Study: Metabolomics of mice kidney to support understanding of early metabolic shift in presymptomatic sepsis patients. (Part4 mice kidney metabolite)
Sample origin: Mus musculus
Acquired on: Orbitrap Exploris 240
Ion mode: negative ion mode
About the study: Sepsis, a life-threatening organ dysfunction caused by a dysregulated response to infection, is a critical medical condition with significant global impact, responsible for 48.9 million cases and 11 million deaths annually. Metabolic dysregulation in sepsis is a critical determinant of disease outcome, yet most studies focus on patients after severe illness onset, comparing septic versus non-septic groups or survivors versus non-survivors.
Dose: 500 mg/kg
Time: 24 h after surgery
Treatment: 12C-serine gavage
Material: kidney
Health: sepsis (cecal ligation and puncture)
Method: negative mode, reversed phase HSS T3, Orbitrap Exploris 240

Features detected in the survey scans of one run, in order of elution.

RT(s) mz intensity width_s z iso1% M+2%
73 151.077 6.0e5 3 1 6 -
73 242.080 2.5e5 3 - - -
73 156.078 2.5e5 3 - - -
73 293.050 2.1e5 3 - - -
73 171.041 1.7e5 3 - - -
73 320.158 1.7e5 2 - - -
73 399.095 1.7e5 2 - - -
73 322.095 1.4e5 3 - - -
73 369.084 1.3e5 3 - - -
73 174.102 1.1e5 3 - - -
73 273.029 9.8e4 4 - - -
74 382.104 5.5e5 3 - - -
74 245.971 4.1e5 4 - - -
74 380.088 3.5e5 3 - - -
74 366.109 3.4e5 3 - - -
74 286.974 3.1e5 3 - - -
74 315.081 2.6e5 3 - - -
74 246.073 2.4e5 3 - - -
74 253.050 2.1e5 2 - - -
74 180.060 1.2e5 8 - - -
74 138.971 1.2e5 3 - - -
74 147.043 1.1e5 3 - - -
74 397.080 1.1e5 4 - - -
74 331.055 9.8e4 3 - - -
74 385.116 5.7e5 3 - - -
74 318.738 4.9e5 3 - - -
74 322.083 4.5e5 3 - - -
74 352.093 3.6e5 3 - - -
74 300.040 3.0e5 3 - - -
74 347.018 2.9e5 3 - - -
74 306.969 2.6e5 3 - - -
74 346.011 1.4e5 3 - - -
74 235.942 1.0e5 4 - - -
75 295.084 4.0e5 2 - - -
75 219.046 3.8e5 3 - - -
75 371.137 2.7e5 3 - - -
75 275.054 2.7e5 3 - - -
75 427.127 2.3e5 3 - - -
75 368.125 2.3e5 3 - - -
75 387.118 2.3e5 5 1 19 -
75 75.009 1.9e5 7 - - -
75 229.047 1.8e5 3 - - -
75 228.799 1.5e5 5 - - -
75 386.131 1.3e5 2 - - -
76 339.110 5.2e5 3 - - -
76 187.038 4.8e5 2 - - -
76 341.126 2.7e5 3 - - -
76 333.178 2.2e5 4 - - -
76 397.116 2.0e5 5 - - -
76 118.993 1.8e5 28 - - -
76 247.057 1.8e5 3 - - -
76 260.137 1.7e5 3 - - -
76 396.199 1.6e5 2 - - -
76 338.114 1.4e5 2 - - -
76 239.077 1.4e5 3 - - -
76 390.137 1.1e5 2 - - -
76 283.105 9.6e4 3 - - -
76 120.013 4.5e5 3 - - -
76 161.046 2.1e5 7 - - -
76 384.076 1.8e5 3 - - -
76 311.116 1.2e5 3 - - -
76 300.076 1.1e5 2 - - -
76 328.125 1.1e5 2 - - -
77 197.067 4.6e5 3 - - -
77 119.035 4.3e5 6 - - -
77 308.099 4.3e5 3 1 16 -
77 101.024 3.5e5 7 - - -
77 71.014 3.2e5 8 - - -
77 209.067 2.5e5 5 - - -
77 321.130 1.1e5 3 - - -
77 143.035 1.1e5 7 - - -
77 230.126 1.1e5 3 - - -
77 162.077 8.2e4 3 - - -
78 142.999 4.5e5 3 - - -
78 164.039 3.4e5 3 - - -
78 87.009 2.9e5 4 - - -
78 293.049 2.4e5 3 - - -
78 239.115 2.2e5 3 - - -
78 323.060 1.8e5 3 - - -
78 161.057 1.8e5 3 - - -
78 174.088 1.5e5 3 - - -
78 115.004 1.5e5 3 - - -
78 256.050 1.3e5 5 - - -
78 337.095 1.2e5 2 - - -
78 640.141 1.0e5 3 - - -
79 157.872 5.6e5 3 - - -
79 245.043 4.5e5 4 - - -
79 196.986 3.6e5 3 - - -
79 216.994 3.6e5 3 - - -
79 99.009 1.8e5 3 - - -
79 247.041 1.6e5 2 - - -
79 256.992 1.6e5 3 - - -
79 237.934 1.4e5 3 - - -
79 272.054 1.3e5 4 - - -
79 159.869 1.3e5 3 - - -
79 117.019 8.2e4 6 - - -
79 116.047 8.1e4 3 - - -
80 395.096 5.5e5 2 - - -
80 260.089 2.9e5 6 1 13 -
80 425.107 1.9e5 2 - - -
